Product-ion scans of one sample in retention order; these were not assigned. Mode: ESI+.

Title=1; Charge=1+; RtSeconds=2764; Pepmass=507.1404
         m/e     Relative
-------------------------
    123.0651          999
    353.7010          703
    382.1620          659
    423.7320          630
    381.8550          386
    412.1100          301
    124.0300          185
    411.0520          181
    487.1480          151
    424.1180          141
    367.9800          129
    465.7720          124
    353.1780          107
    380.7060           97
    183.9890           94
    466.3130           94
    422.7570           88
    491.0560           88
//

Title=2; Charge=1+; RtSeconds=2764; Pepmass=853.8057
         m/e     Relative
-------------------------
    580.4850          999
    579.4730          392
    184.0840          377
    552.6110          306
    551.5140          305
    581.0161          244
    578.6520          177
     81.1001          147
    551.8980          140
    571.2031          114
    683.6840          110
    185.0520          108
    282.8461           95
     83.0841           94
     74.0160           94
    552.2241           91
    553.5421           90
     97.0281           87
//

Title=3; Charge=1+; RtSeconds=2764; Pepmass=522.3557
         m/e     Relative
-------------------------
    183.9901          999
    104.0270          881
    504.3320          319
     88.0770          312
    102.1330          184
    299.8570          178
     83.1150          155
     86.0890          149
    358.9950           99
    148.9831           86
    505.1701           85
     71.0880           83
    185.2281           82
    123.1090           78
    419.0201           63
    314.9130           63
    384.3870           63
     80.9511           62
//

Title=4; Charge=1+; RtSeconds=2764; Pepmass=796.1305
         m/e     Relative
-------------------------
    102.1340          999
    183.9530          160
    552.9310          139
    526.0160           72
    585.0900           66
    778.3491           43
    469.0580           32
    584.7150           31
    441.6500           23
    328.8080           22
    586.0950           22
    468.7040           22
    399.0091           21
    510.8781           20
//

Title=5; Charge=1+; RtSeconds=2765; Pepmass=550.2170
         m/e     Relative
-------------------------
    384.8010          999
    426.8640          559
    468.8970          352
    356.9221          207
    356.3550          140
    510.8380          100
    511.1731           70
    240.0630           60
    238.9310           52
    221.1340           50
    383.9991           48
    372.2151           47
    241.0380           47
    222.1341           43
    224.9790           38
    226.0731           32
    298.1850           32
    383.4680           31
//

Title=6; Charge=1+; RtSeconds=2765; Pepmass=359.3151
         m/e     Relative
-------------------------
     99.1251          999
    100.0990          403
    270.0490          112
     56.9411          104
     95.0640           83
     81.0620           67
     54.9240           65
    341.0970           64
    226.1221           59
    225.0940           54
     97.0571           54
    177.1000           39
     85.0890           37
     73.0061           36
    269.0530           31
     83.0161           29
    175.1811           24
    122.9930           22
//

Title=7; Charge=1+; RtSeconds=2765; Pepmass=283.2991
         m/e     Relative
-------------------------
    142.0531          999
     88.0861          395
     54.9660          103
//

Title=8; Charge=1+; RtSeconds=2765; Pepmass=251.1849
         m/e     Relative
-------------------------
     58.9721          999
    235.0661          886
     56.9990          482
    234.1530          429
    224.0941          395
     59.9800          375
    101.0500          373
    150.0530          300
    196.1320          264
    210.1340          207
     98.9551          181
    149.0700          160
    192.0331          158
    209.1710          148
    120.1051          114
    164.0521          109
     57.9980           99
    121.1230           93
//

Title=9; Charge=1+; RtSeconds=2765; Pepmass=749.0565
         m/e     Relative
-------------------------
     88.0590          999
    410.7241          120
    620.3370          109
    146.9580          105
     99.9681          104
    664.8290           76
    493.1031           70
    525.4740           66
    603.4980           65
    594.9490           65
    507.3920           58
    491.1891           58
    707.3911           56
    465.5081           56
    551.9490           55
    551.1100           55
     83.0750           51
    537.8780           51
//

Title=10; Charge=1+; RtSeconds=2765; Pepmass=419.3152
         m/e     Relative
-------------------------
    171.1130          999
    172.0991          996
     56.9900          588
    150.9140          348
    148.9040          285
    109.1071          247
     85.0350          244
    133.1340          198
    403.2740          192
    303.2440          145
     95.0430          129
    149.8610          107
    129.0111          103
    365.4131          101
    354.1660           99
    348.1300           94
    102.0081           90
    403.9140           90
//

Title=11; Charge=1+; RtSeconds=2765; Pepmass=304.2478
         m/e     Relative
-------------------------
    111.0810          999
     69.0321          453
    113.0740          229
     99.0181          132
     87.9750           72
    215.0590           68
    287.1340           67
     81.0130           62
     54.9151           52
    159.8470           43
    117.0990           41
     70.9030           35
     57.0430           34
    139.1500           34
    143.0320           34
    102.0900           31
    202.1280           29
    182.1450           27
//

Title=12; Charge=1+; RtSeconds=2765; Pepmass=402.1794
         m/e     Relative
-------------------------
     71.1020          999
    148.9291          645
    226.0960          630
    302.0510          520
    387.2020          406
    298.2500          374
    228.0650          366
    224.0121          357
    363.2081          353
    297.9420          345
    227.0090          329
    225.0231          317
    222.0311          268
    242.0451          241
    296.8510          240
    296.1411          236
    239.0650          233
    240.1301          223
//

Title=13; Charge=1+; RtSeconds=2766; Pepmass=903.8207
         m/e     Relative
-------------------------
    604.5740          999
    603.5270          435
    602.4051          117
    605.3650          100
    606.7750           96
    601.4020           61
     81.0250           52
     95.0971           44
    575.6380           43
    603.9301           43
    266.2621           39
    606.3090           38
    184.1261           36
    149.0021           32
    123.0720           31
     83.0450           28
     85.0760           28
     82.0050           27
//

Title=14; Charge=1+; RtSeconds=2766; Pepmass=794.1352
         m/e     Relative
-------------------------
    184.0200          999
    582.6600          156
    551.0960           82
    523.7420           76
    508.8051           74
    583.7640           65
    424.7190           46
    500.0040           44
    384.9831           44
    194.0961           40
    645.7410           40
    735.4920           39
    776.3630           39
    452.8331           39
    497.7610           37
    583.1591           37
    134.9330           36
    453.4920           34
//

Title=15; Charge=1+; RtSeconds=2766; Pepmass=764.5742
         m/e     Relative
-------------------------
    184.1330          999
    102.1150          149
     86.0961           45
     88.1040           43
    521.4800           43
    625.5740           36
     85.0540           26
    577.4820           25
    185.1140           24
    707.2751           23
    561.6510           22
    679.5100           20
//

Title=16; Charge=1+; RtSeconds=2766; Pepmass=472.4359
         m/e     Relative
-------------------------
    472.4411          999
    102.1040          984
     88.0920          889
    231.2700          822
    356.9140          533
     74.0090          418
    318.3440          263
    430.5250          243
    384.8410          179
    261.2821          154
    198.0580          132
    202.1320          115
    209.0940          113
    195.2151          112
    311.2220          105
    147.0610          100
    375.0060          100
    144.9010           98
//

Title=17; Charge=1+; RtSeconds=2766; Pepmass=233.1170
         m/e     Relative
-------------------------
     56.9811          999
    177.1021          518
     58.9260          325
    121.1060          323
    191.0731          313
    215.2301          294
    145.0190          270
    163.1140          263
    159.1550          260
    216.9491          235
    135.0770          230
     55.0030          214
     68.9751          207
    172.9100          184
     95.0880          183
    205.1021          178
    149.1191          175
    119.0991          162
//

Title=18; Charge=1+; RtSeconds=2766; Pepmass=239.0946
         m/e     Relative
-------------------------
    222.1020          999
     91.0740          380
    111.0001          214
     57.0090          211
    165.8581          185
    145.0381          180
     89.0881          166
    141.9821          159
    158.0900          143
    120.9541          141
    193.7820          133
     72.9811          131
    169.9760          117
    103.0331          115
    105.0640          115
    135.1511          112
     95.9470          110
    139.0080          107
//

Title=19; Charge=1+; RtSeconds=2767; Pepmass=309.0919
         m/e     Relative
-------------------------
     58.9421          999
    123.0191          151
     57.0150          145
    117.0190           49
     95.0371           40
    213.0300           29
    209.2031           29
    235.0240           24
    137.0830           23
     96.8950           21
//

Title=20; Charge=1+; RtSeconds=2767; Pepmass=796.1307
         m/e     Relative
-------------------------
    184.0590          999
    554.9990          356
    552.5030          274
    527.0790          271
    720.0650          270
    592.5470          185
    588.0771          180
    567.2670          170
    395.6580          162
    387.1631          156
    546.7260          148
    526.0060          142
    476.7790          132
    538.0910          130
    586.9581          120
    533.1691          116
    125.0590          107
    608.2700          106
//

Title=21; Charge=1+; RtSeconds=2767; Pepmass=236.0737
         m/e     Relative
-------------------------
    219.0361          999
     56.9291          610
    140.9241          557
    180.0630          510
     94.9950          316
     57.9460          277
    179.1540          195
    102.0990          163
     55.9851          157
    105.0150          134
    133.0361          132
    171.0711          108
    104.0310          101
    159.0031           97
    217.9781           81
    176.1480           61
    147.8870           60
     58.9500           58
//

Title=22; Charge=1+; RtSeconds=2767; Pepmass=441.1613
         m/e     Relative
-------------------------
     99.0551          999
    352.0950          290
    357.0290          110
    370.6930           87
    102.1011           86
    381.3520           75
     56.9960           42
    159.1050           41
    398.7520           34
     95.1000           27
    109.0850           27
    111.0751           24
    152.9050           23
    125.0921           21
//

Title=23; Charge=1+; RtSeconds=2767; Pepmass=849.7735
         m/e     Relative
-------------------------
    576.6021          999
    550.5640          787
    575.6180          539
    552.4720          516
    578.5480          405
    577.6080          352
    549.4790          341
    604.5331          252
     95.0730          231
    184.1861          167
    551.4220          157
    109.0690          153
    137.0471           78
    313.1010           68
     83.0391           66
    240.1940           63
     86.1111           62
    603.6190           52
//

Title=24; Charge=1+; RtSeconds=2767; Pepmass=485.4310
         m/e     Relative
-------------------------
     58.9051          999
    202.0661          198
    373.8430          160
    385.3331          132
    401.9211          123
    184.0631           92
    425.7731           74
    123.0181           71
    357.6920           65
    372.6950           51
    415.7740           47
    190.9551           45
    177.1720           44
    373.3910           38
    256.1840           34
    398.2770           33
    357.1840           32
    391.1031           30
//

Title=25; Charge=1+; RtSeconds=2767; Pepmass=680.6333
         m/e     Relative
-------------------------
    607.4020          999
    551.2370          998
    495.3000          933
    312.2141          774
    662.5450          587
    663.3160          418
    557.0190          410
    663.7791          292
    369.3610          249
    203.1041          236
    472.8730          213
    529.6800          179
    436.4371          174
    672.9531          154
    388.7840          142
    495.6741          133
    309.2940          127
    431.3011          117
//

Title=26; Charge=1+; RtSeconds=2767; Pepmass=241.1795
         m/e     Relative
-------------------------
     56.9310          999
    223.0510          832
     83.0900          712
     95.0550          632
     97.0331          534
    111.1451          523
     54.9170          518
    105.0810          500
     93.0780          428
    109.1180          388
    139.0000          372
    199.0570          341
    113.9480          320
     81.0470          310
     71.0130          303
    185.0020          282
    135.0760          267
    181.0441          251
//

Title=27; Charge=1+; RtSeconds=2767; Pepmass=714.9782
         m/e     Relative
-------------------------
    509.8730          999
    383.8320          646
    578.0310          589
    467.8011          577
    425.7870          463
    513.8030          364
    605.0211          361
    541.8160          333
    482.8500          266
    426.1820          199
    563.0260          174
    440.7710          164
    714.9850          155
    563.9990          153
    397.7600          142
    441.1800          127
    355.9680          105
    441.7971          105
//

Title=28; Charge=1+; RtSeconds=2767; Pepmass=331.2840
         m/e     Relative
-------------------------
     98.9940          999
    270.9920          216
    313.3400          184
    229.0190          169
     56.9720          164
    108.0680          101
     72.9810           86
     68.9550           74
     81.0781           67
     54.9160           67
     85.0940           67
    149.0481           66
     95.0850           64
    203.1351           60
    289.0331           58
    189.1680           54
    123.0220           52
     92.0630           49
//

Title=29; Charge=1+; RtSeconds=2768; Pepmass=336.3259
         m/e     Relative
-------------------------
    319.2810          999
     83.0741          794
     69.0031          760
     88.0941          657
    100.0260          575
    123.0951          543
     81.0130          480
     96.9451          425
    148.9980          407
    164.9320          394
     89.1060          385
    289.8880          338
    233.8600          322
    241.2820          318
    183.9321          298
    106.8970          291
    259.1010          283
    121.9521          267
//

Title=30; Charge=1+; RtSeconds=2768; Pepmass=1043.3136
         m/e     Relative
-------------------------
    551.9250          999
    467.9220          819
    509.9190          779
    525.0090          554
    550.9240          400
    508.8501          320
    424.7161          271
    524.0050          251
    383.6951          250
    455.8840          211
    441.9081          209
    382.8651          202
    354.9131          187
    564.0281          184
    582.9661          178
    356.2200          171
    440.6920          161
    159.0620          144
//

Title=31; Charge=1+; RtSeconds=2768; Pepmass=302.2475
         m/e     Relative
-------------------------
     99.0691          999
    213.0070          125
    163.0650           82
    102.1100           69
     54.9550           65
    123.1361           60
     56.9600           59
     95.1091           41
    141.1320           41
    106.9670           38
     85.0990           37
    241.9810           36
    202.0720           34
    104.9650           31
     70.9571           30
     88.1240           26
    212.0501           26
    100.9860           24
//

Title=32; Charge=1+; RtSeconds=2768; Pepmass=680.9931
         m/e     Relative
-------------------------
    556.7021          999
    515.0140          981
    430.6700          838
    557.0621          754
    530.0300          699
    514.6960          670
    429.7230          504
    472.7980          498
    360.9040          491
    404.8450          467
    445.9850          450
    488.7220          420
    389.0240          419
    473.2371          406
    389.4480          399
    402.6820          380
    386.9331          376
    299.0871          317
//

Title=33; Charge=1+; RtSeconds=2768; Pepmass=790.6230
         m/e     Relative
-------------------------
    184.1120          999
    185.1150          284
    186.0641          144
    142.1020           72
     86.0280           57
    731.5620           43
    285.0070           43
    124.9900           38
    223.0970           33
    712.6111           25
    666.6440           24
    493.7380           22
     87.0401           22
    428.9501           21
//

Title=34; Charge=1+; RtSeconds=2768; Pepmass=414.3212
         m/e     Relative
-------------------------
    102.0891          999
    308.2760          301
     60.0060          179
     88.1140          164
     85.0130           60
     56.9951           60
    295.3030           52
    325.1760           47
    111.0220           44
     58.9430           43
    229.1351           43
    198.2081           43
    267.3300           41
    249.1860           37
    356.7231           33
    187.0730           32
    271.3120           29
    102.8710           29
//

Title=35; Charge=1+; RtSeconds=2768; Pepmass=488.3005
         m/e     Relative
-------------------------
     74.0420          999
    327.1761          477
    119.0961          320
    135.0680          210
    102.1400          172
     60.0700          136
     88.0470          101
    153.1050           66
    250.2580           63
    132.9681           49
    202.1650           42
    301.1500           41
    415.2260           39
    347.3451           37
    255.0911           35
    432.0750           34
     95.0540           30
    165.0770           28
//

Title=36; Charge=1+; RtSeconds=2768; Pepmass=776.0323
         m/e     Relative
-------------------------
    510.8940          999
    578.9770          636
    542.8890          618
    426.8770          575
    468.8550          558
    716.0131          548
    384.7141          508
    606.0590          487
    514.8580          472
    591.9570          287
    483.7710          267
    399.8460          235
    356.7050          216
    441.7390          195
    526.8820          145
    552.9180          143
    564.8831          132
    467.7860          103
//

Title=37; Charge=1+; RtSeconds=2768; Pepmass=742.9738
         m/e     Relative
-------------------------
    510.7910          999
    619.9540          769
    537.7720          763
    426.8200          646
    538.0970          560
    453.7120          465
    495.8651          449
    468.7670          382
    577.8030          293
    619.5480          291
    411.4540          187
    398.7751          183
    184.0871          182
    524.8250          176
    411.9101          173
    525.1891          172
    620.4620          168
    467.7810          165
//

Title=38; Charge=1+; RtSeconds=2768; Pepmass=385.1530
         m/e     Relative
-------------------------
    227.0930          999
    224.9820          778
    241.1021          528
    226.0690          480
    222.9980          407
    149.0480          369
    221.1060          336
     73.0411          317
    299.1291          294
    300.8250          274
    167.0110          261
    239.0330          234
     91.0160          217
     74.0730          193
    359.0760          174
    297.0240          146
    369.1270          145
    301.1530          143
//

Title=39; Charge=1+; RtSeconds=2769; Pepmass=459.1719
         m/e     Relative
-------------------------
    225.0040          999
    300.0690          652
    226.0661          615
    383.2640          611
    158.9890          592
    222.0781          509
    299.1350          491
    149.0260          475
    240.0610          469
    221.0890          414
    166.9140          390
    167.9610          349
    150.0660          313
    239.0060          269
    118.9890          214
     91.1070          207
    370.0560          202
    298.8270          170
//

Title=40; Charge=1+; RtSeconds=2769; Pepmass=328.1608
         m/e     Relative
-------------------------
    239.1250          999
    221.1100          743
    225.0640          367
     98.9440          130
     91.0301          112
    227.0850           73
     88.0570           66
    286.2100           62
     71.0540           42
    102.1180           38
    171.1281           37
    121.0511           37
     85.0700           35
    233.1040           35
    229.0060           34
     83.0210           34
     74.0270           34
    233.9390           33
//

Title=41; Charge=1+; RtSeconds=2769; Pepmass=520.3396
         m/e     Relative
-------------------------
    102.1200          999
    184.0300          920
    104.1000          568
    158.9210          104
    502.3690          101
    299.1450           92
    299.9601           91
    264.2040           90
     86.0360           75
    149.0080           74
    383.3170           73
    502.7570           52
    150.0860           42
    415.9310           41
    226.0170           41
    285.1060           38
    167.0391           36
    346.0070           35
//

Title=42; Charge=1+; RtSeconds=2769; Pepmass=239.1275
         m/e     Relative
-------------------------
    221.0871          999
     91.0130          740
    105.0240          424
     57.0131          422
     89.0600          418
     72.9891          291
     95.0750          272
     81.0481          239
     97.1100          218
    123.0111          197
    137.1280          188
    133.0870          179
     58.9570          162
    102.1110          161
     84.9980          149
     71.0000          147
     83.0800          142
    162.9391          139
//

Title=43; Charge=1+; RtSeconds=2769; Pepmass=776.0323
         m/e     Relative
-------------------------
    513.0140          999
    470.9051          606
    544.9141          598
    718.0460          509
    608.0840          453
    386.6671          448
    516.7720          438
    428.7570          434
    580.9860          356
    485.7141          346
    402.6911          256
    529.0380          247
    555.0730          235
    102.0730          221
    385.6831          212
    358.9600          177
    515.9110          174
    580.6360          155
//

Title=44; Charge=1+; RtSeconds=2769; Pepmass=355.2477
         m/e     Relative
-------------------------
     73.0321          999
     91.0701          921
    284.8430          752
    285.2031          687
     56.9480          249
    268.9630          245
    249.1940          204
    277.1350          148
    266.9380          102
    267.2440          101
    221.1710           82
    147.0320           81
    165.1460           72
    111.1220           70
    153.0180           61
     97.1170           59
    295.2050           56
    149.0490           55
//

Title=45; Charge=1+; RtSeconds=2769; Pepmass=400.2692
         m/e     Relative
-------------------------
     88.0731          999
    249.1730          348
    267.2030          343
    295.2210          267
    277.0920          257
     56.9790          216
    111.0420          135
    100.9941          127
    102.0490          112
     74.0220          104
    221.1730          102
    211.0830           96
     71.0640           92
    129.1340           91
    199.0830           81
    238.8980           77
    147.0111           74
     82.9911           70
//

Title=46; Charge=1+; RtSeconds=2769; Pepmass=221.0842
         m/e     Relative
-------------------------
    148.9711          999
     73.0140          190
     91.0321          184
     93.0990           79
     74.9860           71
    177.0620           68
    209.0771           50
    121.0220           47
     57.0891           40
     95.1180           36
    111.0710           30
    107.0261           30
    163.0500           29
    205.1090           25
     74.0180           24
    135.0000           23
     96.9011           22
    210.9040           22
//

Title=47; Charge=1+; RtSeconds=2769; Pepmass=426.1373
         m/e     Relative
-------------------------
    228.9740          999
    355.8070          987
    271.0270          705
    349.0400          318
    101.0940          226
     71.0100           68
    384.1750           68
    409.0550           46
    231.1110           37
     87.0720           32
    358.0650           31
     56.9680           31
    175.0571           31
    268.0040           29
    109.1101           28
    230.7490           28
    102.1290           27
    122.9770           27
//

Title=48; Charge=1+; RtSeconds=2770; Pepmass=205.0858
         m/e     Relative
-------------------------
    178.0191          999
    188.0280          843
    149.9351          789
    132.9460          574
    145.9980          502
    148.9720          470
     87.9040          435
    143.0321          410
    163.0181          410
     86.9690          351
    124.0800          326
    121.0891          304
     54.9490          276
    108.0330          265
    121.9170          249
    112.0681          246
    161.8660          233
    147.0451          230
//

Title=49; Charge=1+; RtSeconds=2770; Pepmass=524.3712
         m/e     Relative
-------------------------
    184.0670          999
    524.3740          874
    104.0701          692
    506.3750          211
     56.9951           52
    179.1970           49
    429.4360           44
     86.0770           43
    111.0890           40
    223.1641           39
    464.1021           37
    359.1250           34
    243.0020           34
    167.0500           33
    239.9801           33
     84.0581           33
    429.0960           33
    342.8610           28
//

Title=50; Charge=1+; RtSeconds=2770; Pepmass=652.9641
         m/e     Relative
-------------------------
    555.9940          999
    513.8380          589
    532.0840          537
    529.0801          385
    471.9150          371
    587.8890          304
    485.1241          282
    531.7780          244
    430.0531          221
    514.2131          214
    553.8730          186
    469.5400          185
    386.9521          168
    486.0440          167
    527.6410          151
    387.9700          149
    445.4840          145
    505.0531          135
//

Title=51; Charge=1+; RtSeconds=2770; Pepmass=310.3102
         m/e     Relative
-------------------------
    101.0441          999
     58.9571          333
     97.0520          237
    122.9590          211
    111.0820          190
     83.0350          136
    265.0190          124
     56.9340          115
    109.0770          115
    293.3030          113
    149.0460          108
     86.9811          101
    218.9941           88
     87.9431           86
     69.0420           81
    233.0971           80
    121.0450           74
     84.9711           72
//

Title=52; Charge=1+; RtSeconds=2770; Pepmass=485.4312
         m/e     Relative
-------------------------
     60.0181          999
     58.9360          175
    102.0700          164
    358.9281           67
    402.8230           40
    374.2330           32
    203.1060           27
    430.7890           23
    356.4270           22
    272.3220           21
    345.2520           21
//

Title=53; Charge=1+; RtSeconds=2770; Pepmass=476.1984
         m/e     Relative
-------------------------
    142.0180          999
     88.0370          681
    372.1610          521
    223.0810          513
    149.0240          427
    241.1451          344
    242.1491          339
    228.0160          338
    297.8640          317
    240.0300          305
    224.0721          299
    302.0451          298
    371.8000          275
    101.9110          251
    300.9260          251
    226.8720          248
    202.0041          228
    221.0930          225
//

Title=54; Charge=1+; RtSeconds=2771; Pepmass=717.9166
         m/e     Relative
-------------------------
    386.6980          999
    428.8650          793
    513.0040          685
    470.9350          645
    580.9070          474
    523.8240          453
    443.8430          441
    608.0890          432
    516.8300          378
    401.7910          367
    485.8600          330
    565.7900          313
    511.9011          291
    510.8651          278
    552.9570          265
    495.7950          262
    384.8010          236
    544.8630          232
//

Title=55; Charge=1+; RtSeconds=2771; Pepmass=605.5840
         m/e     Relative
-------------------------
    299.3070          999
    570.6140          973
     95.0420          562
     97.0591          482
     80.9921          432
     83.0811          353
    109.1080          351
    265.2440          234
     69.0520          222
    135.0070          220
     85.1050          207
    123.0780          198
    267.1920          160
     66.9510          141
    264.1060          114
    163.0950           96
    151.0471           88
    149.1810           86
//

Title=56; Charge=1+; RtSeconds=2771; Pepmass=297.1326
         m/e     Relative
-------------------------
    227.0520          999
    225.0370          396
     56.9390          359
     72.9720          295
     91.0660          285
     54.9090          198
    283.0310          190
    226.1510          171
     83.0161          155
     69.0311          149
     70.9590          147
    228.9901          145
     80.9910          130
     93.0150          130
    121.1571          105
     97.0320           93
    139.1010           93
    281.0581           92
//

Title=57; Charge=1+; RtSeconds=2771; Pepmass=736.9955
         m/e     Relative
-------------------------
    552.9030          999
    510.8990          764
     87.9810          658
    658.8370          595
    468.7010          411
    619.9490          407
    558.0960          384
    525.9320          323
    483.9821          319
    659.2531          318
    384.6610          316
    482.7371          305
    427.0630          252
    469.0240          246
    584.9170          246
    620.4341          236
    441.8130          202
    514.9430          190
//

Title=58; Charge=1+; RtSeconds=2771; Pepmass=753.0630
         m/e     Relative
-------------------------
    184.0230          999
     88.1100          116
    632.9741          110
    102.0760           71
    633.4111           60
    426.6561           41
    668.4200           40
    552.8311           38
    398.7010           37
    468.8090           36
    584.7941           35
    422.8960           35
    482.8290           33
    691.1840           31
    542.5270           30
    628.7930           29
    125.0380           28
    369.0590           28
//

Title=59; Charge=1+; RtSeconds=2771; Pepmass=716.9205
         m/e     Relative
-------------------------
    469.8620          999
    579.9510          894
    511.9080          854
    606.9870          769
    427.9190          510
    385.7460          490
    515.9020          424
    592.9681          378
    357.7040          368
    510.9481          298
    565.1010          289
    484.7730          288
    564.7860          281
    385.1000          275
    427.0510          253
    543.9860          245
    468.6821          236
    551.9230          224
//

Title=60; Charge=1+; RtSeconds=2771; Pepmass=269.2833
         m/e     Relative
-------------------------
     99.0451          999
     54.9130          186
     56.9761           96
     83.0101           86
     81.0250           77
     69.0660           70
     97.0770           49
    135.0101           39
     71.0740           37
    121.0340           36
    209.0860           35
    213.1770           30
    109.0980           30
    111.0360           29
     95.0490           28
    106.9660           28
     85.0811           28
    139.0321           24
//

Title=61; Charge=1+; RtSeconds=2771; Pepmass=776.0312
         m/e     Relative
-------------------------
    513.9430          999
    581.9250          722
    429.9060          517
    550.0541          424
    555.9830          404
    512.9141          372
    487.7340          346
    718.9131          346
    482.9550          294
    471.6690          291
    386.6610          283
    443.7151          280
    545.8801          275
    592.8030          260
    102.0790          244
    385.1000          243
    472.0780          240
    554.6370          239
//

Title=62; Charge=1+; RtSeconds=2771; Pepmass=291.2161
         m/e     Relative
-------------------------
    121.0090          999
    197.0610          538
     56.9970          416
     95.0461          263
    105.0780          261
    123.0420          199
    273.1931          184
    231.1830          162
    151.0991          146
    137.1810          140
    213.0810          133
     97.1101          114
    199.1151          106
    161.0351          104
    179.0421          102
    147.0901          102
     80.9830           89
    110.9930           87
//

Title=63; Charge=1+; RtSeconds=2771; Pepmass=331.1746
         m/e     Relative
-------------------------
     99.0020          999
    229.0070          268
    313.1880          136
     91.0850          126
    271.0310          120
     81.0280          100
    177.0820           86
     69.0910           83
     95.0960           78
     85.0230           77
     71.0411           77
    257.1550           76
    285.0630           72
     83.0100           67
     97.0980           64
    175.2061           52
    162.9270           49
     72.8790           48
//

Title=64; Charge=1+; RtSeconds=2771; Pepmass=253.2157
         m/e     Relative
-------------------------
    197.1150          999
     99.0560          895
     57.0191          750
    140.9091          694
     95.0380          384
    179.0920          320
    151.0850          302
     96.9930          298
     69.0190          278
    123.0850          274
     80.9790          256
     71.0581          206
    211.1990          205
    229.0630          204
     58.9780          199
     66.9980          197
     82.9480          196
    224.9530          192
//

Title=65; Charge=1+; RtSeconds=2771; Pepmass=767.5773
         m/e     Relative
-------------------------
    184.0430          999
    184.9980          115
    102.0790           85
     86.0950           64
    568.1690           49
    210.7540           47
    708.5730           46
    611.2170           44
    468.3311           42
    666.9531           40
    741.9750           40
    446.6580           38
    122.8350           34
    411.2201           33
    518.2170           31
    641.5170           31
    405.1480           31
    298.0110           31
//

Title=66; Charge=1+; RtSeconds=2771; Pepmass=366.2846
         m/e     Relative
-------------------------
     88.0990          999
    101.0230          481
     56.9230          453
     81.0391          194
     58.9390          190
    324.3140          157
     73.9930          146
    110.9970          131
    170.0821          124
    331.2241          117
    317.8291          116
    284.3401          102
    120.9690          101
    154.8280           90
    223.1170           89
     84.9791           86
    157.0251           85
    123.0820           83
//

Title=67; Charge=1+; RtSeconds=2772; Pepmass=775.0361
         m/e     Relative
-------------------------
    315.2890          999
    314.2570          636
    509.8750          245
    541.8140          138
    715.0341          108
    577.8741          100
    605.0280           87
    425.8540           83
    525.8580           75
    563.8280           66
    383.8930           65
    184.0360           60
    513.7210           55
    467.8931           54
    299.0470           45
    495.0390           45
    482.9820           45
    102.1010           43
//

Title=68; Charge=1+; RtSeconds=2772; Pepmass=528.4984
         m/e     Relative
-------------------------
    102.1301          999
    184.0040          455
    104.1050          374
    103.1170          212
    511.4071           99
     85.0350           53
     86.0871           35
    284.1840           22
//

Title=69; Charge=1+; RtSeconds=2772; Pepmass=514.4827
         m/e     Relative
-------------------------
     88.0810          999
    385.7870           84
    399.7961           49
    357.7631           35
    102.0140           34
    403.2300           28
    371.8390           22
    403.7170           20
//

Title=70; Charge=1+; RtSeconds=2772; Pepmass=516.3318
         m/e     Relative
-------------------------
    102.1311          999
     88.0431          221
    119.1140          190
    355.3300          106
     85.0130           83
    135.0870           67
     89.1180           52
    327.3751           50
    127.0640           42
    327.0000           38
    415.3390           32
    201.1390           23
     56.9231           20
//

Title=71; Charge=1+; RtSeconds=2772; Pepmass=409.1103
         m/e     Relative
-------------------------
    229.0050          999
    271.0461          709
    352.7420          106
    246.9780           83
    289.1031           75
    226.9881           66
     95.0760           64
    231.0311           63
    100.9671           53
    354.7590           51
    367.0140           50
    383.3440           43
    382.7711           43
    315.0851           42
    121.0421           41
     69.0020           41
    348.9760           36
     70.9950           32
//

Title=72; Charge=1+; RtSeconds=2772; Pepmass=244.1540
         m/e     Relative
-------------------------
     54.9831          999
     82.9771          922
     73.0280          312
    244.1510          240
    159.9650          146
    215.9420           78
    188.0330           65
    112.0890           62
    170.0491           54
     80.9300           51
    198.1441           46
    226.1280           42
     68.8811           42
     86.9610           41
    113.9971           37
    121.0680           32
    162.0850           31
    144.0181           31
//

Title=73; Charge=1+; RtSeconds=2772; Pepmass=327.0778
         m/e     Relative
-------------------------
    239.0520          999
    221.0090          709
    224.9170          156
     99.0320          132
    225.2321          123
     73.0080          108
     57.0811           99
    234.0020           65
    111.0811           61
    102.1240           54
     91.0300           43
     88.0320           43
    233.0921           35
     84.9860           35
     70.9630           34
    153.0080           31
    243.1000           28
    250.8971           26
//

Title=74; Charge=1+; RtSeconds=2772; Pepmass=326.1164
         m/e     Relative
-------------------------
    241.9691          999
     58.9740          410
     56.9940          190
     88.0051          153
    284.1000          115
     71.0260          109
    121.0360          104
    183.0971          101
     85.0630           74
     95.0721           65
    163.8111           62
    117.0630           51
     44.9710           44
    136.1520           39
     59.9670           38
    122.1290           38
    164.9830           34
    231.2410           33
//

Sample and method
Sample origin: Homo sapiens
MS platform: Orbitrap Eclipse
Material: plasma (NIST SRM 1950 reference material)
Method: MS/MS in quadrupole linear ion trap
Dataset: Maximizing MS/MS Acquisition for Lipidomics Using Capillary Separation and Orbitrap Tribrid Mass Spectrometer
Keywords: lipidomics, nanoLC, tribrid instrument
